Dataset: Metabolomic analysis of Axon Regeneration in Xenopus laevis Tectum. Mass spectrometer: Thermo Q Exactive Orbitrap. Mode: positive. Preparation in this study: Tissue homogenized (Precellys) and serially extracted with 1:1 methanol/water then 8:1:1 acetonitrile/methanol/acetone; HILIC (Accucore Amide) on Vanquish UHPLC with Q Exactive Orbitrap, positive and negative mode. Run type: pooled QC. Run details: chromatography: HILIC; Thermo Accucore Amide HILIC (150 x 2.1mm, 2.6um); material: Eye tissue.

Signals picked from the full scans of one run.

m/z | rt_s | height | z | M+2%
198.0593 | 300 | 8.0e4 | - | -
104.7051 | 300 | 6.5e4 | - | -
324.2273 | 300 | 6.3e4 | - | -
87.7071 | 300 | 6.3e4 | - | -
87.7084 | 300 | 6.2e4 | - | -
127.0864 | 300 | 5.5e4 | - | -
234.1773 | 300 | 4.7e4 | - | -
544.3373 | 300 | 3.4e4 | - | -
233.0779 | 301 | 1.8e5 | - | -
289.1401 | 301 | 1.3e5 | - | -
112.8957 | 301 | 1.1e5 | - | -
83.0684 | 301 | 5.7e4 | - | -
84.0670 | 301 | 4.6e4 | - | -
160.1328 | 301 | 3.6e4 | - | -
174.1484 | 301 | 3.4e4 | - | -
134.0808 | 302 | 2.1e5 | - | -
137.9480 | 302 | 1.3e5 | - | -
277.1040 | 302 | 8.1e4 | - | -
321.1300 | 302 | 6.7e4 | - | -
83.0808 | 302 | 6.2e4 | - | -
258.8985 | 302 | 5.1e4 | - | -
523.3570 | 302 | 5.0e4 | - | -
83.0689 | 302 | 4.7e4 | - | -
169.0967 | 302 | 4.3e4 | - | -
84.0578 | 303 | 4.3e5 | - | -
80.9935 | 303 | 2.2e5 | - | -
122.9244 | 303 | 1.5e5 | - | -
83.0587 | 303 | 1.4e5 | - | -
103.0867 | 303 | 1.0e5 | - | -
123.0142 | 303 | 8.7e4 | - | -
789.3977 | 303 | 8.5e4 | - | -
135.1013 | 303 | 6.7e4 | - | -
204.9271 | 303 | 6.4e4 | - | -
83.0812 | 303 | 6.1e4 | - | -
112.0505 | 303 | 4.4e4 | - | -
189.0519 | 303 | 4.4e4 | - | -
211.1071 | 303 | 3.9e4 | - | -
128.1431 | 303 | 3.8e4 | - | -
789.3572 | 303 | 3.6e4 | - | -
152.1066 | 303 | 3.1e4 | - | -
138.0910 | 304 | 4.8e4 | - | -
234.1328 | 304 | 4.2e4 | - | -
115.0502 | 304 | 4.1e4 | - | -
294.2265 | 304 | 3.5e4 | - | -
91.8624 | 304 | 3.3e4 | - | -
194.1382 | 304 | 3.1e4 | - | -
152.0702 | 304 | 3.1e4 | - | -
91.0950 | 305 | 2.5e4 | - | -
256.2990 | 308 | 3.3e5 | - | -
104.1182 | 308 | 2.6e5 | - | -
298.3094 | 308 | 2.4e5 | - | -
174.9375 | 308 | 2.3e5 | - | -
104.0990 | 308 | 1.9e5 | - | -
243.1825 | 308 | 1.6e5 | - | -
104.1262 | 308 | 1.6e5 | - | -
360.3612 | 308 | 1.4e5 | - | -
145.9851 | 308 | 1.4e5 | - | -
318.2911 | 308 | 1.4e5 | - | -
104.0884 | 308 | 1.3e5 | - | -
123.9713 | 308 | 1.2e5 | - | -
333.3333 | 308 | 9.6e4 | - | -
256.9401 | 308 | 9.4e4 | - | -
278.5679 | 308 | 8.7e4 | - | -
231.0986 | 308 | 8.6e4 | - | -
173.0780 | 308 | 8.2e4 | - | -
190.9113 | 308 | 7.7e4 | - | -
104.0708 | 308 | 7.1e4 | - | -
257.1351 | 308 | 6.2e4 | - | -
131.1176 | 308 | 6.2e4 | - | -
107.0605 | 308 | 5.9e4 | - | -
232.8959 | 308 | 5.7e4 | - | -
204.2258 | 308 | 5.5e4 | - | -
136.0965 | 308 | 5.4e4 | - | -
243.0986 | 308 | 5.2e4 | - | -
188.1640 | 308 | 4.8e4 | - | -
139.0862 | 308 | 4.5e4 | - | -
156.1128 | 308 | 4.2e4 | - | -
104.1452 | 308 | 3.3e4 | - | -
266.1142 | 308 | 3.0e4 | - | -
69.0453 | 309 | 2.5e5 | - | -
238.1277 | 309 | 8.4e4 | - | -
152.0814 | 309 | 6.8e4 | - | -
213.1519 | 309 | 5.1e4 | - | -
310.9117 | 309 | 4.8e4 | - | -
252.1878 | 309 | 4.5e4 | - | -
296.2057 | 309 | 4.4e4 | - | -
322.2939 | 309 | 4.1e4 | - | -
178.1585 | 309 | 3.6e4 | - | -
392.9143 | 309 | 3.5e4 | - | -
304.2470 | 309 | 3.4e4 | - | -
157.1332 | 309 | 3.2e4 | - | -
90.9769 | 310 | 4.1e5 | - | -
104.0967 | 310 | 1.6e5 | - | -
150.0579 | 310 | 1.5e5 | - | -
104.0784 | 310 | 1.5e5 | - | -
104.0709 | 310 | 5.8e4 | - | -
233.1182 | 310 | 4.7e4 | - | -
269.2142 | 310 | 3.3e4 | - | -
390.9562 | 310 | 3.2e4 | - | -
128.1432 | 310 | 3.2e4 | - | -
